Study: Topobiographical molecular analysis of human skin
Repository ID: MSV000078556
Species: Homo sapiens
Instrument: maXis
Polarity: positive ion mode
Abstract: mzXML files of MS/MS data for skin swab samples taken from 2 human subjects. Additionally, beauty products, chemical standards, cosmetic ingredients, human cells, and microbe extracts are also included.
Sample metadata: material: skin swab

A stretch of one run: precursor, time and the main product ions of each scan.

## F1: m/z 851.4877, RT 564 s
dominant (30-100%): 337.1034	849.5702	365.1306. intermediate (5-30%): 281.2468	848.5838	366.1413	630.5214	359.2490	577.5804	121.0999	271.1255	429.2885	337.3124	370.3596	508.5379	847.5777	185.1485	215.0600.

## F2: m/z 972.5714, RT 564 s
dominant (30-100%): 955.5909	956.5970	577.2982	527.2231	599.2838	177.0898	617.2933	578.3041	957.5981	377.1963	835.5482	115.1118	105.0320. intermediate (5-30%): 837.4144	969.7684	816.4368	836.5540	970.7671.

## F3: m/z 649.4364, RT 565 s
dominant (30-100%): 337.1031	338.1039. intermediate (5-30%): 255.2325	561.4418	149.0611	175.1348	365.1456	117.0896	159.1367	307.1492	161.0889	646.5844	241.2014	328.2563	564.5105	163.0708	115.1086	153.1645.

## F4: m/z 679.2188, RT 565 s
dominant (30-100%): 365.1339	337.1023	366.1342. intermediate (5-30%): 338.1046	233.0777	677.5307	283.2587. minor (0-5%): 677.4567	439.1980	261.1128	675.5062	298.7543	338.9684	469.3252	232.1938	112.0852	242.9244	395.3719.

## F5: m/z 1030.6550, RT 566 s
dominant (30-100%): 129.0534	909.5184	111.0419	763.4583	341.2681	910.5085	201.1089	327.2553	1014.6738	509.3127. intermediate (5-30%): 365.1291	709.4087	183.0951	710.4275	101.0582	415.2338	1013.6646	563.3495.

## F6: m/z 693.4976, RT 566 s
dominant (30-100%): 175.1313	117.0885	256.2323	685.5215	283.2589	687.4905	173.1525	115.1086	423.3338	690.5832	596.4658	381.1063	255.2264	309.2620	365.1302	159.1439	199.1485	233.1716.

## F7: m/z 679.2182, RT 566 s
dominant (30-100%): 365.1328	337.1027. intermediate (5-30%): 366.1364	338.1055	367.1383	664.4516	677.5686	239.1642. minor (0-5%): 675.5221	676.6030	677.5178	101.0988	386.7866	665.4839	233.1662	363.1588	233.0777	439.1994.

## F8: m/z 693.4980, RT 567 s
dominant (30-100%): 173.1511	685.0135	231.1940	115.1113	685.5143	117.0887	174.1543	365.1343	255.2285. intermediate (5-30%): 690.5341	686.0173	175.1315	691.5195	687.4933	690.5854	233.1732	686.5204	381.1075.

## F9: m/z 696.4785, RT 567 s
dominant (30-100%): 694.0311	693.5228	694.5193. intermediate (5-30%): 115.1111	117.0900	173.1512	685.0184	685.5177	269.7159	233.1728. minor (0-5%): 688.0068	243.1720	298.7438	405.3245	693.8948	116.1116	175.1312	255.2325.

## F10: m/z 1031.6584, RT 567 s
dominant (30-100%): 111.0425	909.5134	201.1079	910.5161	341.2657	763.4550	563.3510	183.1007	709.4116	101.0585	887.5353	129.0536	509.3101	327.2553. intermediate (5-30%): 147.0636	1029.7240	112.0450	564.3591.

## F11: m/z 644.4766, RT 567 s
dominant (30-100%): 341.2659	627.4778	342.2698. intermediate (5-30%): 365.1351	355.2868	487.3155	628.4775	215.1239	129.0543	642.4958	356.2831	366.1381	95.0887	161.1316	283.2591	629.4794	117.0903	214.1538.

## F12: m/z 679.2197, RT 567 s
dominant (30-100%): 365.1338	337.1025. intermediate (5-30%): 366.1368	675.5106	676.5195	677.5237	677.5651	338.1042. minor (0-5%): 367.1452	261.1016	335.1774	339.1035	330.2399	267.2661	220.1044	270.2190	328.9117	430.9150.

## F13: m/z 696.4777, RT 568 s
dominant (30-100%): 694.0336	693.5317	694.5325. intermediate (5-30%): 115.1103	173.1523	117.0897	685.0228	685.5174	686.0186. minor (0-5%): 233.1738	231.1933	298.7359	327.7628	174.1535	289.2377	175.1324	311.2166	429.2773.

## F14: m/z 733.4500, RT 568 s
dominant (30-100%): 279.0821	255.2316	305.1705	730.5276	283.2559	353.1607	731.5196	215.0695	297.0894	207.0966	233.0758	337.1036	729.3220	262.0824	189.0874	545.3756	369.2296	730.3228.

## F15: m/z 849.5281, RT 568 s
dominant (30-100%): 141.1111	723.4253	709.4242	847.5822	509.3061	112.0848	510.3119	577.3712	383.1631	578.3680	548.4629	710.3984	846.6191	307.2622	283.2688	847.5379	495.2906	845.6113.

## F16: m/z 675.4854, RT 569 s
dominant (30-100%): 365.1327	337.1046. intermediate (5-30%): 366.1398	309.2756	283.2604	281.2463	282.2493	315.1222	355.2840	243.1760	163.0736	115.1119	141.0941	261.1071	123.9368	587.4635	321.2634	589.4791.

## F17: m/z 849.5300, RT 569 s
dominant (30-100%): 509.3057	577.3820	723.4340	535.4709	307.2573	847.6152	847.5616	141.1092	845.6187	846.6146	283.2637	510.3027	365.1385	383.1728	698.4908	342.2705	724.4352	173.1481.

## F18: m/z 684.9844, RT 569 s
dominant (30-100%): 173.1516	269.7224	231.1934	115.1111	117.0895	683.0250	177.0903	327.7639	300.2930	330.2406	174.1542. intermediate (5-30%): 234.1749	357.2769	235.1270	251.1830	645.4472	682.4283	682.5411.

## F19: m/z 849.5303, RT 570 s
dominant (30-100%): 723.4238	509.3070	847.5517	724.4295	283.2605	511.2983	510.3154	141.1142	281.2486. intermediate (5-30%): 709.4110	341.2623	338.1049	847.6464	284.2596	251.0490	351.2185	365.1354	598.2915.

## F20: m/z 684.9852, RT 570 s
dominant (30-100%): 173.1518	233.1735	115.1077. intermediate (5-30%): 327.7587	231.1939	298.7361	543.3885	117.0905	289.2339	291.2172	359.2548	356.7857	339.1147	241.1952	251.1813	365.7841	174.1565	309.2250.

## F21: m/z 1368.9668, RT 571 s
dominant (30-100%): 173.1496	117.0878	635.4550	115.1133	389.2113	914.5970	189.1464	311.1340	769.6349	415.8534	281.2419	310.8605	318.9290	373.0952	521.2161	217.1993	390.3261	698.4562.

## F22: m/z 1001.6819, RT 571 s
dominant (30-100%): 998.7014	997.6931	335.2152	703.4789	999.7063	349.1986	689.4932	672.4871. intermediate (5-30%): 671.4875	337.0993	93.0690	141.1254	700.4548	685.4627	704.4907	338.0976	354.2291	389.2310.

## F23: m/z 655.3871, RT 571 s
dominant (30-100%): 337.0999	177.0901	312.2935	338.1087	311.2938	365.1349	339.1091	231.1920	587.4564	641.5666	377.1935	589.4779	169.1251	178.0910	243.1741	588.4698	653.5242. intermediate (5-30%): 105.0322.

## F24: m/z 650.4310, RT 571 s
dominant (30-100%): 311.2916	177.0895	337.1027. intermediate (5-30%): 377.1918	312.2944	105.0325	511.3950	633.4375	178.0934	378.1984	648.5790	338.1046	512.4076. minor (0-5%): 255.2338	314.3020	106.0371	233.0791	307.1502.

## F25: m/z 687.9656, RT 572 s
dominant (30-100%): 173.1522	685.0139	685.5173	686.0180	231.1940	115.1102	327.7605	272.1936. intermediate (5-30%): 301.2141	233.1741	175.1323	289.2386	243.1742	117.0900	291.2136	298.7400	347.2766	241.1969.

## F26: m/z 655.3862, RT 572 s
dominant (30-100%): 337.1041	338.1062	178.0875	298.7445	177.0907	295.1917	460.3759	309.2805	173.1547	339.1062	261.1073	589.4819	651.4891	311.2991. intermediate (5-30%): 377.1970	379.2038	653.5261	361.2571.

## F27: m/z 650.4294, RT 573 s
dominant (30-100%): 337.1038	311.2922	177.0889	105.0320. intermediate (5-30%): 338.1096	511.3993	312.2947	178.0947	377.1945	111.0438	123.0451	631.5499	298.7549	313.3148	452.3698	647.5752	215.1391	443.3742.

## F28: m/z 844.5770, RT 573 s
dominant (30-100%): 341.2681	215.1278	342.2711	111.0431	723.4274	827.5922	555.3907	556.3920	509.3088	197.1180	701.4380	724.4428. intermediate (5-30%): 541.3712	683.4316	129.0565	355.2821	575.5048	814.5676.

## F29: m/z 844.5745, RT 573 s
dominant (30-100%): 341.2663	827.5866	701.4472	555.3852. intermediate (5-30%): 509.3012	723.4316	557.2955	828.5915	129.0539	215.1285	197.1136	556.3900	840.6649	255.1964	337.1106	841.6564	342.2705	829.5886.

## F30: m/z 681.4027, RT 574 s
dominant (30-100%): 365.1346	337.1030. intermediate (5-30%): 173.1510	366.1379	115.1106	338.1064	231.1941	175.1309	289.2370	177.0903	233.1724	117.0896	269.7172	463.3632	678.5032	338.3146	203.1607	347.2767.
